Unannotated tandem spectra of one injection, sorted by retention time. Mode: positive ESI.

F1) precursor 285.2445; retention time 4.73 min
Product m/z|rel_int
273.7529|0.28
270.2505|0.28
255.1331|0.35
241.2414|0.33
240.2344|1.00
239.9571|0.30
223.2140|0.38
201.2326|0.27
167.1388|0.27
167.1053|0.30
155.1825|0.34
141.1240|0.28
138.1280|0.32
133.1034|0.40

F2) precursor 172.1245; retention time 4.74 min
Product m/z|rel_int
170.0849|0.64
161.1797|0.62
155.1082|0.87
141.8816|0.47
128.9934|0.66
113.9404|1.00

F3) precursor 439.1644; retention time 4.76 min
Product m/z|rel_int
437.2768|1.00
437.2406|0.79
436.6501|0.56
433.3044|0.65
432.1659|0.64
421.3570|0.53
391.1870|0.65
351.2112|0.54
273.0718|0.64
263.0844|0.52
217.1424|0.66
183.1004|0.53
131.0063|0.53
97.0488|0.53

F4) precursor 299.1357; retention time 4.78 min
Product m/z|rel_int
279.2335|0.50
275.2601|0.54
275.0158|0.73
271.0727|0.62
267.1581|0.61
266.2480|0.60
257.2495|1.00
251.1719|0.52
243.0658|0.51
241.2354|0.60
238.1173|0.57
208.0715|0.60
164.0605|0.68
121.1049|0.51

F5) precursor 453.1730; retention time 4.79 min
Product m/z|rel_int
451.2742|1.00
451.1840|0.68
435.1752|0.58
429.1758|0.72
417.2167|0.53
411.2661|0.57
393.2052|0.59
376.2251|0.62
375.1681|0.58
307.2264|0.60
295.9318|0.56
231.1574|0.63
215.9769|0.56
203.1459|0.53

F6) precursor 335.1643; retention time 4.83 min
Product m/z|rel_int
316.2995|0.76
298.2849|0.90
297.9653|0.78
284.1133|0.79
280.2652|0.72
278.1833|0.79
266.1244|0.79
251.1212|1.00
248.9435|0.81
241.1765|0.79
231.1270|0.72
215.0914|0.78
177.0540|0.86
149.1022|0.81

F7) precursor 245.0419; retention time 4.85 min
Product m/z|rel_int
217.1277|0.86
209.1579|1.00
206.1609|0.97
195.0715|0.90
160.1329|0.95
157.0900|0.85
154.9793|0.86
154.0738|0.73
149.1386|0.81
147.1207|0.85
144.9922|0.83
133.0989|0.73
129.1201|0.95
129.1020|0.80

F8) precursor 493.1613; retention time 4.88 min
Product m/z|rel_int
461.2543|0.74
458.3012|0.68
453.3212|0.68
410.3019|0.79
409.2021|0.68
330.1462|0.67
328.1458|1.00
309.1794|0.88
198.9832|0.95
198.0774|0.83
183.0358|0.71
172.9547|0.67
151.1114|0.79
121.0326|0.76

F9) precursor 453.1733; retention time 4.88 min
Product m/z|rel_int
451.2415|1.00
411.1691|0.60
379.2111|0.51
361.2254|0.46
342.0037|0.46
275.1906|0.48
215.0856|0.44
155.1107|0.55
147.1185|0.44
140.0622|0.51
135.0115|0.50
123.0443|0.44
121.1070|0.48
93.0462|0.46

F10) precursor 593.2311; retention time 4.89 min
Product m/z|rel_int
591.3024|1.00
526.2742|0.81
516.1870|0.80
419.2027|0.75
377.2205|0.88
373.2544|0.81
367.1238|0.80
353.3929|0.94
298.2850|0.85
289.1542|0.78
276.1953|0.77
146.0992|0.91
144.1810|0.88
131.0063|0.77

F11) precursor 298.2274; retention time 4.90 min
Product m/z|rel_int
281.2682|0.26
280.2645|1.00
278.2428|0.12
269.2668|0.15
257.2421|0.23
251.2444|0.11
249.2609|0.12
217.1014|0.11
215.1907|0.11
165.1712|0.10
133.1104|0.14
109.0984|0.13
94.0626|0.12
93.0731|0.11

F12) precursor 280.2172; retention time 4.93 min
Product m/z|rel_int
278.2561|0.69
278.2196|0.57
278.1915|0.62
263.2327|0.84
257.0567|0.59
243.2144|0.82
205.0420|0.70
197.0590|0.69
167.1460|0.57
123.0707|1.00
109.0712|0.62
108.0820|0.57
105.0721|0.80
95.0902|0.67

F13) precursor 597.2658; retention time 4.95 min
Product m/z|rel_int
572.7980|0.64
335.2062|0.77
329.1810|0.63
297.1412|0.63
259.0901|0.80
249.1255|0.70
235.8100|1.00
199.1319|0.81
191.1558|0.77
183.0921|0.66
167.1464|0.69
166.0983|0.81
149.0656|0.67
133.1769|0.66

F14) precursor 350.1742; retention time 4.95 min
Product m/z|rel_int
347.2164|0.27
332.2101|0.25
319.1017|0.25
313.1776|0.28
308.1476|0.28
293.1714|0.34
291.2390|1.00
286.0723|0.27
239.2423|0.32
235.1594|0.29
224.1455|0.24
209.0484|0.25
195.0998|0.23
173.0776|0.28

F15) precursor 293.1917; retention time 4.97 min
Product m/z|rel_int
275.1377|0.28
251.1275|0.30
249.0910|0.26
201.9362|0.25
196.1215|0.25
186.0828|0.32
178.8860|0.29
167.1491|0.26
160.1328|1.00
150.1371|0.25
145.1049|0.26
109.1087|0.34
103.0582|0.27
99.0827|0.30

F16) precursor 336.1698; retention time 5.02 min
Product m/z|rel_int
334.2976|1.00
316.2809|0.70
299.2412|0.11
291.1882|0.11
280.2718|0.11
245.2268|0.19
244.9925|0.13
219.1147|0.11
209.1463|0.13
195.1138|0.12
189.1277|0.11
169.9837|0.12
151.1211|0.12
105.0721|0.12

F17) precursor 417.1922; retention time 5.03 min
Product m/z|rel_int
415.2813|0.91
403.2610|0.81
398.3203|0.93
398.2607|0.90
370.2036|0.91
367.1045|0.84
356.1442|0.77
261.1478|0.88
247.9584|0.95
245.1364|0.88
243.0624|0.93
179.1149|0.77
137.1031|0.91
109.1087|1.00

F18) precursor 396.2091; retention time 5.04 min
Product m/z|rel_int
394.2586|0.76
389.9677|0.70
363.3621|1.00
356.2421|0.61
352.1743|0.67
351.2710|0.67
338.2451|0.64
335.6805|0.81
319.1128|0.81
317.1284|0.63
262.1234|0.63
227.1294|0.89
207.1452|0.71
188.9445|0.73

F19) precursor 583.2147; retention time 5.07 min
Product m/z|rel_int
581.3292|0.53
580.3657|0.54
534.7552|0.62
457.7648|0.61
402.1312|0.53
327.1863|1.00
274.1024|0.53
268.1642|0.62
268.1154|0.63
253.0522|0.53
241.1180|0.57
221.1524|0.57
188.0675|0.64
163.0399|0.59

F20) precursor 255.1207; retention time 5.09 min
Product m/z|rel_int
233.0768|0.34
228.1233|0.45
227.1297|1.00
221.1830|0.43
211.2066|0.35
209.1159|0.65
192.9239|0.46
183.0708|0.51
182.1268|0.45
181.1291|0.41
164.1165|0.37
163.1124|0.75
149.0220|0.36
137.0962|0.36

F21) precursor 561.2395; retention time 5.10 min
Product m/z|rel_int
559.3314|1.00
543.3111|0.78
526.3428|0.50
473.7292|0.49
387.2410|0.43
365.2491|0.47
359.1934|0.43
311.2301|0.46
284.1738|0.56
245.1424|0.55
244.2742|0.43
237.1477|0.43
139.0794|0.43
133.0943|0.45

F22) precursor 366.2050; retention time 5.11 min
Product m/z|rel_int
349.2676|0.26
348.2522|1.00
333.2053|0.21
285.1675|0.29
244.9869|0.19
229.2035|0.26
228.8842|0.23
224.1247|0.20
223.0861|0.26
175.0285|0.32
170.0926|0.39
163.1515|0.26
153.0256|0.21
105.0680|0.20

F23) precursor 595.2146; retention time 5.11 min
Product m/z|rel_int
593.3176|1.00
592.3080|0.34
583.2580|0.29
579.3616|0.31
563.3252|0.28
499.2979|0.27
466.1440|0.28
384.6913|0.34
335.1516|0.45
325.2318|0.31
311.2052|0.24
210.0626|0.34
201.9729|0.26
135.0461|0.28

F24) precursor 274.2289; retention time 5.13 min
Product m/z|rel_int
267.1123|0.61
256.2623|0.66
239.2610|1.00
239.1378|0.56
235.0101|0.51
221.1434|0.50
213.1838|0.53
212.2317|0.51
201.1226|0.53
188.0701|0.59
181.1584|0.51
177.9927|0.62
160.1379|0.59
145.9692|0.94

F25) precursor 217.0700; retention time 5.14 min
Product m/z|rel_int
215.0564|0.88
204.1341|1.00
174.9891|0.68
130.9994|0.97

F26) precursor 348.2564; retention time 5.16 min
Product m/z|rel_int
346.2013|1.00
333.1653|0.33
331.3115|0.39
330.3067|0.60
329.1812|0.37
236.1127|0.39
231.0574|0.36
229.8881|0.46
192.1340|0.39
187.1513|0.32
145.0497|0.32
116.9684|0.34
113.1007|0.31
87.0043|0.31

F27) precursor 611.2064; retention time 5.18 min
Product m/z|rel_int
609.3286|1.00
608.2891|0.45
577.2888|0.46
563.3626|0.49
397.2165|0.56
365.0821|0.51
330.2000|0.47
293.2224|0.45
291.1064|0.46
276.1949|0.48
227.1320|0.61
225.1866|0.51
180.9681|0.45
153.0231|0.48

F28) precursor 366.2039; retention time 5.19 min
Product m/z|rel_int
364.2258|0.68
357.1662|0.69
354.7293|0.71
349.2590|0.69
348.2525|0.94
326.1944|0.71
307.7354|0.85
304.9486|0.67
286.3449|0.71
277.0834|0.69
244.2303|0.74
191.1061|0.64
131.0015|1.00
102.0523|0.83

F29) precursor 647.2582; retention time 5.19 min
Product m/z|rel_int
645.3727|0.86
645.3505|0.90
644.3723|0.86
644.3116|0.90
591.8400|0.92
587.1430|0.79
560.4329|0.83
431.2101|0.98
330.3049|0.92
325.1957|0.89
251.8721|0.78
227.1350|0.81
208.0682|1.00
190.1636|0.78

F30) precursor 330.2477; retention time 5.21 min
Product m/z|rel_int
312.2487|0.62
294.2811|1.00
292.2761|0.31
292.2148|0.34
284.2744|0.33
276.2547|0.36
267.1676|0.31
264.2705|0.48
247.2976|0.32
231.0725|0.35
175.0207|0.32
168.9810|0.33
165.0944|0.41
128.9550|0.36

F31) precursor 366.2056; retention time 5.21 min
Product m/z|rel_int
366.2035|0.33
364.2223|0.41
348.2541|1.00
345.6941|0.33
289.2049|0.28
272.2304|0.29
272.1385|0.36
271.2331|0.38
228.1051|0.33
224.1576|0.47
174.1345|0.34
167.0745|0.75
135.1063|0.36
112.9991|0.41

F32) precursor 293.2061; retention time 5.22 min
Product m/z|rel_int
291.1461|1.00
291.1205|0.52
277.2064|0.57
273.2160|0.60
259.2070|0.51
217.0075|0.63
208.2522|0.60
201.0181|0.51
163.1032|0.63
160.1357|0.73
149.0195|0.72
128.0414|0.73
118.0861|0.72
109.0671|0.66

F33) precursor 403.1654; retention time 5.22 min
Product m/z|rel_int
401.2372|0.94
400.2373|0.81
387.2369|0.80
386.2857|0.81
378.9203|0.76
360.1254|0.72
356.2194|1.00
349.7096|0.98
291.1581|0.76
229.1825|0.78
215.0797|0.78
209.1205|0.93
187.0234|0.78
175.1708|0.89

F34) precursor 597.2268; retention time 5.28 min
Product m/z|rel_int
595.3417|1.00
587.2737|0.49
583.2822|0.51
514.6505|0.61
439.1655|0.49
427.2438|0.49
390.1522|0.53
323.0103|0.48
267.1578|0.51
227.0932|0.52
175.1181|0.49
155.0858|0.55
133.0713|0.47
101.0616|0.49

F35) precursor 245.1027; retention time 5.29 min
Product m/z|rel_int
243.0469|0.65
229.2337|0.26
221.0723|0.79
220.8652|0.93
214.1554|1.00
213.1256|0.91
158.0718|0.60

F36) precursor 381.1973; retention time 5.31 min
Product m/z|rel_int
379.2055|0.87
365.2727|0.71
363.3619|0.78
355.0184|0.75
321.6526|0.90
313.1958|0.78
306.6927|0.74
283.1246|0.75
278.0406|0.99
255.1268|0.72
245.1272|0.79
233.0463|0.72
219.9316|0.72
193.1229|1.00

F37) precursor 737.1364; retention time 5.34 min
Product m/z|rel_int
734.5401|0.21
734.2704|0.21
559.5576|0.22
483.2065|0.29
456.2073|0.24
437.1900|0.68
395.3074|0.21
343.2083|0.22
319.3004|1.00
318.3523|0.25
318.2971|0.62
273.1080|0.23
223.1249|0.24
143.0933|0.25

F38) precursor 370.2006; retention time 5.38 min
Product m/z|rel_int
352.2406|0.18
292.1706|0.12
289.1744|0.11
279.1601|0.11
277.2185|0.16
269.2648|0.17
268.2640|1.00
268.1887|0.25
251.1812|0.11
250.1697|0.15
228.1292|0.12
171.1118|0.11
169.1622|0.11
150.0978|0.11

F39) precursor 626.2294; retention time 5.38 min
Product m/z|rel_int
624.3856|0.86
623.2889|0.95
521.2864|0.80
439.1615|0.89
437.1784|0.80
434.2247|0.87
393.2839|0.80
387.1743|0.84
321.2137|0.82
313.2205|0.87
239.0609|1.00
188.1110|0.89
138.9315|0.77
130.0989|0.86

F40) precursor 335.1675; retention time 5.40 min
Product m/z|rel_int
333.2216|0.28
333.1631|1.00
317.2344|0.31
315.6660|0.30
283.0976|0.34
277.1815|0.29
261.0930|0.28
244.9962|0.30
243.1244|0.36
218.0142|0.36
204.0998|0.27
180.0938|0.36
172.1259|0.36
169.0430|0.33

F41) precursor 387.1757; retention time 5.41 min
Product m/z|rel_int
387.1740|0.45
385.3122|0.47
385.2458|0.54
385.2074|0.79
375.1946|0.54
369.2257|0.51
367.2455|1.00
365.1584|0.47
355.1119|0.51
343.8167|0.44
308.2455|0.44
297.0006|0.57
235.7397|0.50
140.9893|0.52

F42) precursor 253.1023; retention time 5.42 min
Product m/z|rel_int
251.2568|0.69
251.1239|0.67
239.0454|0.74
223.0772|0.71
211.9505|0.88
210.1463|0.88
199.1516|0.61
195.1165|0.92
193.0537|0.94
166.9716|0.65
163.1490|0.65
153.0749|0.80
110.0316|0.90
109.1066|1.00

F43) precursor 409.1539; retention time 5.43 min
Product m/z|rel_int
407.2383|1.00
378.1690|0.70
361.9178|0.64
361.2630|0.69
355.2058|0.64
323.1606|0.71
310.1704|0.69
306.1595|0.68
253.1469|0.66
247.0660|0.61
246.1065|0.84
194.1836|0.65
158.1018|0.62
140.8783|0.71

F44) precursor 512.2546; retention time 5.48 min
Product m/z|rel_int
509.2379|1.00
501.2748|0.95
491.3270|0.86
482.1615|0.73
467.2709|0.93
379.1646|0.73
355.6863|0.75
287.1643|0.92
264.1671|0.93
248.0682|0.95
200.0768|0.88
147.0051|0.75
127.0793|0.93
126.9560|0.97

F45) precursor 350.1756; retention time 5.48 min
Product m/z|rel_int
348.1557|0.80
308.1759|0.84
306.1458|0.77
265.1092|0.95
259.0424|0.79
249.1414|0.77
241.2013|0.88
231.2118|0.93
212.2144|0.98
192.2030|1.00
183.1408|0.84
183.0681|0.95
151.1188|0.82
139.0864|0.79

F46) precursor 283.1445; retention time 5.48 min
Product m/z|rel_int
283.1414|0.78
281.1456|0.61
265.2712|0.58
264.2738|1.00
260.1583|0.85
243.2364|0.63
235.2116|0.93
221.2204|0.64
203.1486|0.61
203.0267|0.76
177.1229|0.61
123.1172|0.68
110.1110|0.83
109.1025|0.71

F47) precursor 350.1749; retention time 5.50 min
Product m/z|rel_int
348.6608|0.79
348.2632|0.92
333.1144|0.72
330.2075|0.72
328.0952|0.95
308.2177|1.00
304.2333|0.72
285.0231|0.80
258.0885|0.98
257.8424|0.71
227.0453|0.77
210.1377|0.95
199.1994|0.87
141.1311|0.90

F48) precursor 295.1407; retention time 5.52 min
Product m/z|rel_int
293.2446|1.00
293.2107|0.30
277.1852|0.30
270.0545|0.38
239.2293|0.30
238.1572|0.43
234.1019|0.40
204.0063|0.33
193.1526|0.36
175.0261|0.30
160.1372|0.62
159.1221|0.34
142.1243|0.70
133.1081|0.32

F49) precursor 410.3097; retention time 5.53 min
Product m/z|rel_int
408.7393|0.85
408.2406|0.88
394.3545|0.97
373.2892|0.86
338.1720|1.00
326.1732|0.73
282.1611|0.79
278.2532|0.71
240.0591|0.70
239.1903|0.71
224.1935|0.77
209.0803|0.65
196.1021|0.65
137.1335|0.67

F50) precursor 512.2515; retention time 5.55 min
Product m/z|rel_int
510.7346|0.71
509.3750|0.71
497.3568|0.71
490.3289|0.72
484.2966|0.89
461.3484|1.00
361.0061|0.85
359.2725|0.75
339.1902|0.74
295.1926|0.72
281.1490|0.68
200.0656|0.74
124.0797|0.94
104.1013|0.71

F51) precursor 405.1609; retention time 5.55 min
Product m/z|rel_int
403.2932|0.86
402.2387|0.86
385.2578|0.82
342.2909|0.82
327.1839|0.92
313.1431|0.84
305.2411|0.82
283.0175|0.78
281.2524|0.80
250.2453|0.96
247.1037|0.80
217.0428|1.00
209.0544|0.92
175.1129|0.84

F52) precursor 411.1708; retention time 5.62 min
Product m/z|rel_int
409.2416|0.58
409.1979|1.00
409.0974|0.54
403.2332|0.60
373.2391|0.49
370.1426|0.61
319.1340|0.55
315.2916|0.49
298.1647|0.53
295.1550|0.59
290.9846|0.48
275.2963|0.53
241.0314|0.56
97.0704|0.80

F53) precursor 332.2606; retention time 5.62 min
Product m/z|rel_int
321.9204|0.55
314.3122|0.48
313.6821|0.38
298.1441|0.50
296.2810|0.35
287.3599|0.37
270.8662|0.45
267.2913|0.38
203.1770|0.35
200.0431|0.42
149.0638|1.00
135.1318|0.39
132.9681|0.42
115.0436|0.48

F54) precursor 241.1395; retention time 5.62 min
Product m/z|rel_int
239.0486|0.38
235.7674|0.10
225.0555|0.67
223.1992|0.62
211.1227|0.88
194.8193|0.35
183.1031|1.00
177.1309|0.55
150.1661|0.62
142.0738|0.92
135.1341|0.22
123.1216|0.80
99.0451|0.58
95.0942|0.85

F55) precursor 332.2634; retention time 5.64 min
Product m/z|rel_int
324.1741|0.72
314.3049|0.77
294.2803|0.78
289.0798|0.82
284.3047|1.00
271.2168|0.82
268.2717|0.73
255.8936|0.72
245.0719|0.82
224.0088|0.87
223.1487|0.80
201.1706|0.72
153.0529|0.82
105.0335|0.70

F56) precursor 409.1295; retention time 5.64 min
Product m/z|rel_int
407.3121|0.93
364.1934|0.98
357.2007|1.00
333.1764|0.84
331.1922|0.96
265.1740|0.85
249.1352|0.91
232.2086|0.89
217.2041|0.87
208.1403|0.82
203.1401|0.84
138.0205|0.89
122.9737|0.93
121.1005|0.87

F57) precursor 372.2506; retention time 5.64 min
Product m/z|rel_int
370.2658|0.85
343.6916|0.61
333.2018|0.54
333.1546|0.49
313.2370|0.60
307.1426|0.62
295.2303|0.67
264.1186|0.49
255.2341|1.00
217.1660|0.62
211.2066|0.55
155.1132|0.49
114.9966|0.56
105.0742|0.56

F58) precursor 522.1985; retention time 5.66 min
Product m/z|rel_int
520.2752|0.10
519.2824|0.09
360.2737|0.12
338.2776|0.25
337.2741|1.00
336.1216|0.08
301.1481|0.08
230.1507|0.08
185.0770|0.14
184.0749|0.15
145.0977|0.09
109.1066|0.08
106.0516|0.09
96.0963|0.08

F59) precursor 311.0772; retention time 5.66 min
Product m/z|rel_int
309.1459|0.63
293.2164|0.45
285.1743|0.44
267.1480|0.55
193.1643|0.47
175.0101|0.42
165.1199|0.55
163.0168|0.59
145.1072|0.49
143.9420|0.56
142.9434|1.00
142.8743|0.44
137.1357|0.54
123.0840|0.56

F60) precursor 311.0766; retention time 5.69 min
Product m/z|rel_int
309.1946|1.00
277.2358|0.71
269.6978|0.64
260.1580|0.62
258.1747|0.63
211.1004|0.70
193.1592|0.71
184.0818|0.61
167.0770|0.58
162.0982|0.80
142.9353|0.86
135.0507|0.74
109.1024|0.59
95.0961|0.87

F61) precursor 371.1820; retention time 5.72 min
Product m/z|rel_int
369.3157|0.70
369.2674|1.00
351.2958|0.80
331.0905|0.66
327.2305|0.72
325.6717|0.86
317.2132|0.80
285.0230|0.64
269.0250|0.72
268.2613|0.89
207.0905|0.69
204.0345|0.64
193.1200|0.69
161.9741|0.72

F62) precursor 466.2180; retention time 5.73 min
Product m/z|rel_int
447.1766|0.11
431.2769|0.11
343.1494|0.11
326.2789|0.38
325.2749|1.00
311.2231|0.10
267.1254|0.13
216.0675|0.12
214.7559|0.10
209.1868|0.10
200.9533|0.11
154.0764|0.14
150.1417|0.12
95.0884|0.13

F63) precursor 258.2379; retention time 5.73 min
Product m/z|rel_int
256.3087|0.72
256.2567|0.80
256.1866|0.54
250.8250|0.49
241.1952|0.75
240.2688|0.78
227.0364|0.86
213.1344|0.65
202.0834|0.40
196.8804|0.92
175.0629|0.42
150.0905|0.57
136.8795|1.00
124.0132|0.80

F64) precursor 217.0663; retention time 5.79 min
Product m/z|rel_int
217.0663|0.35
207.0707|0.90
180.8988|0.88
177.8203|0.52
177.0462|0.31
177.0117|0.62
176.8132|0.46
175.1051|0.81
170.8048|0.38
131.0451|0.73
119.0180|1.00

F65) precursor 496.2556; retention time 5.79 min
Product m/z|rel_int
494.3003|0.49
493.3279|0.51
478.8243|0.51
471.3023|0.48
421.2347|0.44
405.1060|0.47
403.2774|0.46
363.1649|0.49
293.2127|0.44
267.2068|0.45
254.0853|0.43
184.0761|1.00
125.0175|0.54
125.0005|0.99

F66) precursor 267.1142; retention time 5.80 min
Product m/z|rel_int
265.2388|0.65
265.1416|0.69
265.0573|0.77
258.8470|0.77
249.1728|0.69
247.1881|0.68
227.1653|0.68
201.1790|0.58
169.8852|0.87
148.0857|0.66
136.9237|0.55
135.1156|0.55
134.0604|0.60
131.0063|1.00

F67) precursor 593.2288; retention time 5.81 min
Product m/z|rel_int
591.4341|0.73
590.3407|0.81
577.3947|0.81
540.7870|0.97
537.2061|0.79
527.2426|0.75
499.3071|0.76
477.1010|0.75
404.8214|1.00
364.1173|0.76
346.1532|0.73
227.1323|0.76
147.0871|0.71
101.0617|0.70

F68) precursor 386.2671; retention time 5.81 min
Product m/z|rel_int
383.3148|0.67
379.7189|0.78
374.6862|1.00
371.1464|0.66
367.1581|0.71
366.2967|0.67
349.2669|0.69
311.8096|0.63
278.8709|0.60
273.0652|0.63
269.2447|0.66
205.0907|0.67
185.0933|0.63
85.0294|0.66

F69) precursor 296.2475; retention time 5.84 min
Product m/z|rel_int
285.2854|0.62
279.1601|0.59
277.2149|0.64
249.2262|0.70
237.1629|0.81
235.1688|0.66
218.1701|0.64
210.9376|0.66
161.1290|0.78
160.1354|0.92
156.0739|0.67
151.1187|1.00
132.0494|0.59
121.1048|0.77

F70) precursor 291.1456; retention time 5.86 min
Product m/z|rel_int
289.2964|0.57
273.2034|0.62
253.1724|0.57
229.1645|0.60
212.8933|0.57
205.9752|0.46
204.1057|0.71
163.1135|0.47
161.1391|0.64
160.1364|1.00
135.1225|0.51
121.0698|0.62
118.9202|0.52
113.0118|0.48

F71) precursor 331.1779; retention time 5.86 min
Product m/z|rel_int
329.2130|0.65
321.7276|0.92
311.2617|0.73
287.1238|0.68
252.1411|0.80
239.0486|0.73
238.2216|0.73
237.2401|0.80
225.1985|0.67
223.1398|0.73
214.1438|1.00
181.1264|0.63
168.1155|0.77
117.0718|0.88

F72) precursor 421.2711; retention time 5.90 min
Product m/z|rel_int
419.2468|1.00
406.3364|0.69
373.6812|0.72
365.1319|0.71
364.1514|0.65
363.7261|0.77
362.1829|0.68
353.1982|0.78
347.2797|0.66
309.9882|0.78
293.1512|0.69
290.8423|0.82
241.1610|0.78
211.1689|1.00

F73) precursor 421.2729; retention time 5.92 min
Product m/z|rel_int
419.2704|0.51
419.2432|1.00
403.2450|0.67
392.6880|0.50
354.1750|0.66
296.2911|0.50
296.1541|0.55
292.1909|0.50
274.1745|0.70
257.0344|0.54
229.1553|0.71
158.9789|0.65
151.0110|0.84
149.0171|0.68

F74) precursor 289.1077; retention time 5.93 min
Product m/z|rel_int
287.1270|0.54
273.2180|0.72
270.2865|0.56
256.1195|0.68
245.1146|0.62
233.0926|1.00
231.1360|0.58
221.0871|0.54
199.0898|0.72
195.0693|0.49
181.1557|0.51
144.1034|0.62
140.1045|0.50
120.9756|0.57

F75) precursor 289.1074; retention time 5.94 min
Product m/z|rel_int
287.1808|0.34
255.1933|0.46
233.0868|1.00
229.1311|0.69
225.0761|0.54
215.1642|0.60
193.1283|0.67
179.0083|0.07
177.0270|0.60
143.0932|0.99
139.1097|0.40
122.0615|0.66
106.1110|0.43

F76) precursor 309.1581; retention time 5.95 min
Product m/z|rel_int
307.2259|0.43
292.2010|0.63
291.2274|0.72
291.1952|1.00
277.0821|0.42
267.1637|0.43
259.1061|0.47
193.1271|0.74
164.0781|0.50
159.1169|0.41
156.0390|0.55
155.1130|0.45
155.0288|0.54
112.0300|0.45

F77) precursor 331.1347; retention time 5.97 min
Product m/z|rel_int
329.2074|0.96
315.1992|0.73
293.2156|0.73
289.1549|0.91
275.2164|1.00
273.1438|0.88
268.0594|0.93
260.9579|0.77
233.0853|0.73
226.1613|0.79
191.1612|0.86
177.1677|0.80
133.1056|0.79
123.0861|0.80

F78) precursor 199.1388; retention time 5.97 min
Product m/z|rel_int
183.1783|0.21
182.9655|0.27
181.1606|0.87
163.1523|1.00
155.0907|0.04
123.1126|0.29
121.1069|0.22
111.0820|0.28
110.0712|0.28
109.1088|0.37
107.0973|0.29
97.0977|0.31
95.0922|0.44
91.0564|0.26

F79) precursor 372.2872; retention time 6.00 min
Product m/z|rel_int
369.1933|0.42
358.7631|0.45
355.3446|0.94
353.2093|0.44
338.1131|0.47
336.3214|1.00
328.1420|0.41
327.2341|0.45
317.1565|0.44
313.2203|0.45
306.3306|0.56
289.1709|0.46
255.2411|0.43
250.1916|0.49

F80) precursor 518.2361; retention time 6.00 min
Product m/z|rel_int
516.3885|0.79
515.3707|1.00
498.5288|0.86
459.2433|0.74
380.7355|0.95
371.3309|0.89
371.1730|0.88
279.1666|0.88
277.2148|0.72
269.2503|0.72
249.0659|0.77
248.1245|0.89
245.1395|0.75
167.1130|0.74

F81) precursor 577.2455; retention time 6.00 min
Product m/z|rel_int
561.3100|0.73
528.2756|0.84
494.7499|0.78
477.2572|0.86
377.2097|1.00
351.1588|0.78
337.2792|0.83
332.1887|0.83
275.1376|0.94
273.1769|0.70
259.1319|0.73
175.1075|0.77
141.9765|0.80
105.0456|0.88

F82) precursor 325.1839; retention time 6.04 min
Product m/z|rel_int
322.2240|0.43
321.2044|0.38
309.2844|0.50
286.2745|0.54
281.1678|1.00
281.1481|0.46
254.9743|0.57
240.1066|0.78
240.0744|0.37
219.0912|0.38
213.0821|0.39
205.9952|0.38
118.9289|0.45
97.1057|0.47

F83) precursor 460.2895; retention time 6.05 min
Product m/z|rel_int
458.2713|0.31
441.3802|0.32
402.2227|0.54
376.2017|0.30
314.1758|0.44
311.1808|0.31
301.2139|0.28
299.2547|0.29
292.1638|0.28
236.1483|1.00
216.1084|0.28
211.1082|0.32
152.0376|0.39
109.0734|0.31

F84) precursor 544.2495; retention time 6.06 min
Product m/z|rel_int
541.3560|0.39
541.3150|0.43
523.3647|0.41
507.3080|0.38
503.3127|0.38
498.4931|1.00
485.2636|0.64
453.1555|0.42
245.1364|0.40
174.0399|0.39
160.1333|0.69
125.0013|0.47
123.1148|0.40
123.0839|0.42

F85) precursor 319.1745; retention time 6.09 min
Product m/z|rel_int
317.3336|0.71
317.2892|0.93
317.2216|0.64
317.1989|1.00
317.1315|0.55
305.0842|0.57
301.2159|0.62
300.1920|0.57
272.1382|0.61
256.2276|0.58
208.2635|0.70
201.1167|0.62
171.1402|0.72
124.9745|0.59

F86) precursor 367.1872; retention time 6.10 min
Product m/z|rel_int
365.2650|0.46
365.2315|0.67
365.1310|1.00
351.2891|0.27
351.2108|0.31
329.2532|0.35
328.1988|0.27
327.2303|0.32
309.3330|0.26
307.2468|0.26
238.2582|0.27
223.1276|0.29
182.1105|0.27
136.1097|0.26

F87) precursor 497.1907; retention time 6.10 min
Product m/z|rel_int
490.2401|0.77
481.3004|0.79
479.3218|1.00
459.1446|0.75
435.2575|0.87
364.1929|0.79
339.2887|0.84
329.1737|0.75
319.2403|0.77
184.0818|0.79
165.0943|0.91
127.0769|0.80
109.9710|0.75
104.1114|0.77

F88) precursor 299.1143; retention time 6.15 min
Product m/z|rel_int
269.1425|0.75
269.1033|0.66
269.0544|1.00
265.2484|0.66
263.2393|0.73
263.0714|0.73
261.2410|0.70
238.2245|0.66
225.1180|0.72
199.1937|0.70
159.0592|0.66
155.1329|0.81
140.9822|0.69
140.1219|0.87

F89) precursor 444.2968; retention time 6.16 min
Product m/z|rel_int
442.3868|0.82
409.2459|0.86
387.1269|0.92
358.3333|0.76
356.2229|1.00
355.1681|0.98
349.1996|0.84
345.1427|0.92
324.1056|0.88
267.2097|0.80
243.1616|0.84
215.0632|0.84
201.8937|0.84
129.0770|0.80

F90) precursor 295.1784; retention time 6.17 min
Product m/z|rel_int
293.2410|0.73
293.2074|0.71
279.2237|0.36
272.1481|0.52
257.2003|0.36
249.1977|0.47
222.1260|0.43
221.1195|0.65
219.1499|0.43
210.1837|0.41
161.1306|0.38
160.1349|1.00
142.1258|0.37
135.1594|0.41

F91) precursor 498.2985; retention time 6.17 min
Product m/z|rel_int
496.3506|0.69
481.3441|0.60
447.2392|0.61
415.1575|0.68
406.1555|0.51
398.2605|0.51
383.1508|0.58
340.2169|0.52
331.1954|0.61
313.2261|1.00
236.1460|0.52
227.1231|0.74
220.9656|0.50
84.8807|0.65

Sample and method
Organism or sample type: Homo sapiens
MS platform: maXis
Preparation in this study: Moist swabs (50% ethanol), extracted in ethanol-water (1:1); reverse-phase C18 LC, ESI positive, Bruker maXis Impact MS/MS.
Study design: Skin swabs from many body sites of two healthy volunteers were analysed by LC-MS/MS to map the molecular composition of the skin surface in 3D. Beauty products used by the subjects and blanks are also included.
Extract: ethanol-water (1:1)
Material: skin swab
Method: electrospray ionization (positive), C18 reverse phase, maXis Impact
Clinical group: healthy
Title: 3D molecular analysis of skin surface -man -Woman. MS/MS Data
